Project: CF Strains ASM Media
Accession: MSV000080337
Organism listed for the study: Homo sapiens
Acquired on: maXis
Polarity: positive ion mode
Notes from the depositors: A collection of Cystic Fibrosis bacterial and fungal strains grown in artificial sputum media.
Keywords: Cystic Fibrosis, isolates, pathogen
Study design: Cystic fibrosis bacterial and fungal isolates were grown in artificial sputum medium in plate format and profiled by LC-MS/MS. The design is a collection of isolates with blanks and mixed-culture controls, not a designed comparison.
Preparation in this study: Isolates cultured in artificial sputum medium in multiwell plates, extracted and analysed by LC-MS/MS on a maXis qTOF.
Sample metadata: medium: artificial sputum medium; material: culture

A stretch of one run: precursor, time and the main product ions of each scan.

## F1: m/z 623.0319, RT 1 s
mass/charge = 540.0049 623.0309 475.9926 558.0182 393.9724 455.9894 477.9908 413.9778 289.9432 541.0121 331.9542 415.9647 274.9364 333.9486 310.9286 395.9657 414.9826 354.9562
I(rel) = 1000 682 305 294 210 176 175 147 134 117 104 97 91 83 80 78 75 73

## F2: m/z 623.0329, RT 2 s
mass/charge = 540.0070 477.9909 623.0330 475.9958 558.0162 351.9645 541.0090 393.9721 415.9788 413.9784 455.9843 540.0811 373.9593 353.9579 288.0293 227.9286 331.9553 334.9235
I(rel) = 1000 821 810 387 353 211 175 169 167 160 137 124 106 105 102 94 92 90

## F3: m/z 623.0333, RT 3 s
mass/charge = 540.0081 623.0325 477.9885 558.0140 393.9742 475.9968 455.9860 413.9807 541.0097 415.9734 248.9793 168.0070 353.9527 125.9907 290.9265 329.9558 395.9594 372.9626
I(rel) = 1000 666 463 328 277 224 223 181 120 115 104 102 101 100 98 98 97 94

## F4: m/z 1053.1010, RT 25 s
mass/charge = 922.0080 923.0106 922.2667 922.1484 182.0823 220.0374 257.9909 355.1096 715.2726 924.0107 204.0630 923.9619 132.1047
I(rel) = 1000 252 101 78 68 66 63 62 62 61 52 52 48

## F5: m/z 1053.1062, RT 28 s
mass/charge = 922.0106 923.0217 924.0136 220.0377 922.2485 920.9933 166.0962 226.0201 138.0938
I(rel) = 1000 217 118 82 65 63 59 57 42

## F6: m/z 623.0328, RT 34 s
mass/charge = 623.0309 540.0068 477.9883 558.0145 415.9718 455.9869 393.9763 353.9531 475.9932 331.9575 519.9993 541.0101 457.9825 309.9567 292.9273 413.9752 478.9882 289.9425
I(rel) = 1000 745 395 312 249 243 229 159 153 149 145 139 138 136 129 124 115 104

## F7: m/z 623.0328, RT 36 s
mass/charge = 623.0321 540.0065 415.9717 393.9728 477.9907 558.0207 541.0133 475.9986 413.9803 455.9863 290.9317 331.9563 289.9463 349.9652 559.0100 248.9811 351.9584 457.9889
I(rel) = 1000 771 302 277 245 229 223 219 210 165 116 114 109 105 105 99 92 92

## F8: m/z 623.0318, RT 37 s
mass/charge = 623.0333 540.0073 558.0170 477.9855 475.9909 415.9722 393.9720 331.9537 455.9872 413.9830 478.9909 353.9529 125.9945 351.0197 290.9288 352.9572 494.0040 270.0009
I(rel) = 1000 672 362 313 291 240 219 199 193 159 140 130 100 99 98 96 93 90

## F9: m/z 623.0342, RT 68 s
mass/charge = 623.0333 540.0090 393.9717 558.0164 477.9915 331.9572 351.9600 541.0111 475.9946 455.9861 274.9336 413.9761 311.9430 332.9391 270.9795 353.9584 269.9351 349.9715
I(rel) = 1000 785 369 323 251 209 198 192 184 165 157 134 122 105 104 97 96 94

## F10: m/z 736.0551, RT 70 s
mass/charge = 644.0109 155.0820 645.0132 719.7811 351.0384 648.4051 115.0569 622.0437 250.0580 453.4788 308.7874 444.6790 591.0712 570.0078 580.7264 661.6171 687.9297 386.8658
I(rel) = 1000 198 185 133 122 111 107 107 104 96 91 91 91 89 89 87 87 85

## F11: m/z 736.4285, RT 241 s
mass/charge = 644.0106 645.0145 213.1314 115.0397 734.3940 644.0775 326.2086 639.3608 515.2822 235.0935 554.6689 82.9457 165.0219 201.1096 287.9179 93.1117 368.1467 535.4058
I(rel) = 1000 169 137 109 109 100 95 94 92 91 89 83 83 81 81 80 80 80

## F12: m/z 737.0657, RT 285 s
mass/charge = 644.0128 645.0172 115.0386 208.0582 354.8174 428.7362 583.3398 314.1865 201.1462 646.0094 571.5889 681.0593 663.8992 151.0096 189.1241 329.2170 223.0838 344.1819
I(rel) = 1000 334 187 132 122 120 106 103 98 98 94 94 91 89 89 86 84 84
